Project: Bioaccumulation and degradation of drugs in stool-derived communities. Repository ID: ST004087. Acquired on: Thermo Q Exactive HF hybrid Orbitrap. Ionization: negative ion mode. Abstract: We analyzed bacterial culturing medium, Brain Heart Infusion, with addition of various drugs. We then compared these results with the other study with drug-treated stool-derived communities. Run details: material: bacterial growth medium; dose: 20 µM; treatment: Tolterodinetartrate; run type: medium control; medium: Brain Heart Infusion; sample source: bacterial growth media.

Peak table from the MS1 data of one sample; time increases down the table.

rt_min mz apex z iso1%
1.71 204.981 2.7e5 - -
1.71 402.128 2.6e5 - -
1.71 490.194 2.6e5 - -
1.71 358.198 2.5e5 - -
1.71 165.019 2.5e5 - -
1.71 347.111 2.5e5 - -
1.71 493.125 2.5e5 - -
1.71 381.020 1.5e5 - -
1.72 169.098 6.3e5 - -
1.72 567.196 6.0e5 1 33
1.72 260.114 5.9e5 - -
1.72 167.082 4.4e5 - -
1.72 354.106 4.3e5 - -
1.72 488.179 3.3e5 - -
1.72 335.111 2.7e5 - -
1.72 299.125 2.2e5 - -
1.72 370.100 2.1e5 - -
1.72 279.060 2.0e5 - -
1.72 292.083 1.8e5 - -
1.72 241.112 1.7e5 - -
1.72 617.229 1.5e5 - -
1.72 239.015 1.4e5 - -
1.73 188.002 1.1e6 - -
1.73 148.043 8.5e5 - -
1.73 476.179 6.8e5 1 26
1.73 201.088 6.5e5 - -
1.73 263.071 5.7e5 - -
1.73 317.978 3.6e5 - -
1.73 112.962 3.5e5 - -
1.73 471.185 3.5e5 - -
1.73 349.075 2.2e5 - -
1.73 233.155 1.9e5 - -
1.73 212.069 1.8e5 - -
1.73 220.065 1.8e5 - -
1.73 208.000 1.6e5 - -
1.73 132.029 1.6e5 - -
1.73 413.025 1.6e5 - -
1.73 313.032 1.5e5 - -
1.73 133.053 1.5e5 - -
1.73 241.126 1.5e5 - -
1.73 78.275 1.4e5 - -
1.73 403.130 1.3e5 - -
1.74 78.025 1.0e6 - -
1.74 191.049 8.9e5 - -
1.74 155.082 6.9e5 - -
1.74 399.152 5.7e5 - -
1.74 139.051 4.7e5 - -
1.74 386.132 3.4e5 - -
1.74 305.042 3.3e5 - -
1.74 413.168 3.1e5 - -
1.74 200.070 3.1e5 - -
1.74 127.050 2.5e5 - -
1.74 310.551 2.4e5 - -
1.74 201.033 2.3e5 - -
1.74 453.072 2.2e5 - -
1.74 595.285 1.8e5 - -
1.74 254.045 1.7e5 - -
1.74 465.072 1.6e5 - -
1.74 61.534 1.5e5 - -
1.74 171.066 1.3e5 - -
1.74 72.992 1.3e5 - -
1.74 281.088 1.3e6 1 14
1.74 541.173 1.3e6 1 20
1.74 78.023 9.6e5 - -
1.74 512.157 7.3e5 1 22
1.74 458.146 6.3e5 - -
1.74 298.997 6.1e5 1 22
1.74 267.060 3.3e5 - -
1.74 364.067 3.1e5 - -
1.74 411.152 2.6e5 - -
1.74 244.131 2.3e5 - -
1.74 433.134 2.2e5 - -
1.74 263.104 2.2e5 - -
1.74 313.650 1.9e5 - -
1.74 116.542 1.8e5 - -
1.74 299.016 1.6e5 - -
1.74 78.274 1.5e5 - -
1.74 328.152 1.4e5 - -
1.74 305.023 1.4e5 - -
1.75 329.135 7.9e5 - -
1.75 136.991 4.6e5 - -
1.75 362.092 4.3e5 - -
1.75 421.135 2.3e5 - -
1.75 475.159 2.1e5 - -
1.75 558.196 1.9e5 - -
1.75 425.143 1.8e5 - -
1.75 192.033 1.8e5 - -
1.75 269.114 1.5e5 - -
1.75 295.042 1.5e5 - -
1.75 341.085 1.4e5 - -
1.75 116.544 1.4e5 - -
1.76 321.109 1.0e6 - -
1.76 291.099 9.0e5 - -
1.76 366.014 6.7e5 1 21
1.76 411.225 5.0e5 - -
1.76 474.094 4.8e5 - -
1.76 540.176 3.7e5 - -
1.76 383.132 3.4e5 - -
1.76 350.051 3.1e5 - -
1.76 408.116 2.9e5 - -
1.76 190.072 1.9e5 - -
1.76 297.055 1.7e5 - -
1.76 174.023 1.5e5 - -
1.76 358.144 4.4e5 - -
1.76 526.227 4.3e5 - -
1.76 211.028 3.0e5 - -
1.76 290.034 2.8e5 - -
1.76 412.020 2.7e5 - -
1.76 247.039 2.3e5 - -
1.76 235.082 1.8e5 - -
1.76 187.018 1.8e5 - -
1.77 75.008 8.3e5 - -
1.77 202.018 2.5e5 - -
1.77 252.088 2.2e5 - -
1.77 398.103 1.3e5 - -
1.78 328.188 9.4e5 - -
1.78 336.121 2.9e5 - -
1.78 428.143 2.7e5 - -
1.78 368.183 1.3e5 - -
1.79 290.115 6.8e5 1 18
1.79 405.115 2.1e5 - -
1.79 133.079 1.9e5 - -
1.79 159.046 1.2e5 - -
1.79 146.938 1.1e6 - -
1.79 113.035 8.1e5 - -
1.79 356.121 4.0e5 1 20
1.79 348.178 3.9e5 - -
1.79 360.178 1.9e5 - -
1.80 319.078 7.9e5 1 12
1.80 404.183 1.6e5 - -
1.80 338.110 1.4e5 - -
1.81 162.042 3.7e5 - -
1.81 250.057 2.5e5 - -
1.81 204.051 2.1e5 - -
1.81 114.019 1.7e5 - -
1.81 311.098 1.3e5 - -
1.81 186.113 8.8e5 1 11
1.81 165.078 5.4e5 1 9
1.81 309.101 2.3e5 - -
1.81 211.083 1.7e5 - -
1.82 224.114 6.6e5 1 8
1.82 241.083 4.6e5 1 12
1.82 280.068 2.5e5 - -
1.82 102.948 2.4e5 - -
1.82 294.029 2.3e5 - -
1.82 350.144 1.8e5 - -
1.82 312.167 1.8e5 - -
1.82 262.091 1.6e5 - -
1.82 282.156 1.5e5 - -
1.82 233.078 1.4e5 - -
1.82 142.995 1.3e5 - -
1.83 143.046 9.8e5 1 6
1.83 254.125 2.1e5 - -
1.83 263.089 1.6e5 - -
1.84 245.078 4.8e5 - -
1.84 197.056 1.9e5 - -
1.84 169.061 1.8e5 - -
1.84 425.241 9.6e5 1 23
1.84 184.061 7.5e5 1 8
1.84 174.933 2.5e5 - -
1.85 101.024 7.1e5 - -
1.85 255.072 6.5e5 - -
1.85 99.044 4.1e5 - -
1.85 61.987 3.9e5 - -
1.85 313.114 3.5e5 - -
1.85 261.088 2.8e5 - -
1.85 298.055 1.7e5 - -
1.86 745.358 8.4e5 1 37
1.86 601.254 4.6e5 1 27
1.86 275.039 3.6e5 - -
1.86 215.049 3.0e5 - -
1.86 200.056 3.0e5 - -
1.86 245.114 2.7e5 - -
1.86 216.088 1.7e5 - -
1.86 154.062 1.4e5 - -
1.86 494.201 1.3e5 - -
1.86 508.278 1.3e5 - -
1.87 485.262 1.4e5 - -
1.87 263.058 1.3e5 - -
1.87 209.104 1.9e5 - -
1.89 600.251 1.4e6 - -
1.89 338.172 1.4e6 1 20
1.89 191.002 1.1e6 1 8
1.89 389.097 4.9e5 - -
1.89 426.150 4.6e5 - -
1.89 551.216 4.4e5 1 28
1.89 375.152 3.2e5 1 16
1.89 295.091 2.5e5 - -
1.89 338.100 1.8e5 - -
1.89 455.168 1.4e5 - -
1.89 419.113 1.3e5 - -
1.89 356.256 1.1e6 1 17
1.89 231.044 9.2e5 - -
1.89 164.057 6.3e5 - -
1.89 389.157 5.5e5 1 20
1.89 588.269 4.9e5 1 32
1.89 519.210 4.0e5 1 22
1.89 209.049 3.5e5 - -
1.89 348.133 3.4e5 - -
1.89 376.224 1.3e5 - -
